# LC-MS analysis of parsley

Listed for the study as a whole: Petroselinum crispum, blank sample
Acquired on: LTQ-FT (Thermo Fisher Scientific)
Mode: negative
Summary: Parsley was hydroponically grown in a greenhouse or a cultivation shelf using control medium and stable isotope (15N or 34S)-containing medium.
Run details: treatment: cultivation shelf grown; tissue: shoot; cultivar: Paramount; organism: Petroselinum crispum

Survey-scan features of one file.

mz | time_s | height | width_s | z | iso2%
727.4270 | 5912 | 5.3e4 | 40 | 1 | 10
821.4692 | 5922 | 3.4e4 | 23 | 1 | -
561.3069 | 5922 | 2.2e4 | 24 | 1 | -
601.3384 | 5922 | 2.1e4 | 23 | 1 | -
681.4220 | 5926 | 3.0e4 | 39 | 1 | -
955.4973 | 5932 | 2.8e4 | 28 | 1 | 55
982.5146 | 5932 | 1.2e4 | 28 | 1 | -
937.5297 | 5932 | 1.1e4 | 23 | 1 | -
515.3223 | 5935 | 1.4e5 | 24 | 1 | 5
505.2932 | 5935 | 3.4e4 | 24 | 1 | 34
801.5158 | 5939 | 2.8e4 | 30 | 1 | -
635.3797 | 5945 | 1.8e4 | 26 | 1 | 20
661.4113 | 5950 | 4.2e4 | 62 | 1 | 13
575.3224 | 5956 | 5.8e4 | 22 | 1 | -
605.1497 | 5961 | 1.3e4 | 55 | 1 | -
1088.8032 | 5964 | 1.6e4 | 44 | - | -
811.4406 | 5964 | 1.3e4 | 22 | 1 | 61
340.2404 | 5964 | 1.3e4 | 28 | - | -
821.4696 | 5967 | 1.2e5 | 22 | 1 | 22
739.4262 | 5967 | 1.8e4 | 22 | 1 | -
587.3228 | 5983 | 5.8e4 | 25 | 1 | -
541.3379 | 5983 | 1.9e4 | 24 | 1 | -
997.5741 | 6007 | 7.0e4 | 38 | 1 | -
599.4104 | 6007 | 5.2e4 | 26 | 1 | 10
251.0712 | 6007 | 2.7e4 | 31 | - | -
635.3786 | 6011 | 4.7e4 | 19 | 1 | -
701.4629 | 6011 | 2.7e4 | 48 | - | -
715.4300 | 6011 | 1.1e4 | 23 | - | -
922.5335 | 6011 | 1.0e4 | 21 | - | -
707.4378 | 6016 | 6.0e4 | 23 | 1 | -
804.5067 | 6016 | 4.6e4 | 23 | 1 | 27
1088.7965 | 6016 | 2.9e4 | 23 | 1 | 42
824.5506 | 6016 | 2.8e4 | 88 | - | -
894.9424 | 6016 | 9.8e3 | 95 | - | -
753.4420 | 6021 | 1.4e5 | 23 | 1 | 11
821.4704 | 6021 | 1.1e5 | 18 | - | -
677.4048 | 6021 | 4.1e4 | 31 | 1 | -
893.5113 | 6021 | 1.3e4 | 39 | 1 | -
825.5668 | 6021 | 1.3e4 | 69 | 1 | -
480.9701 | 6026 | 1.5e5 | 36 | 1 | -
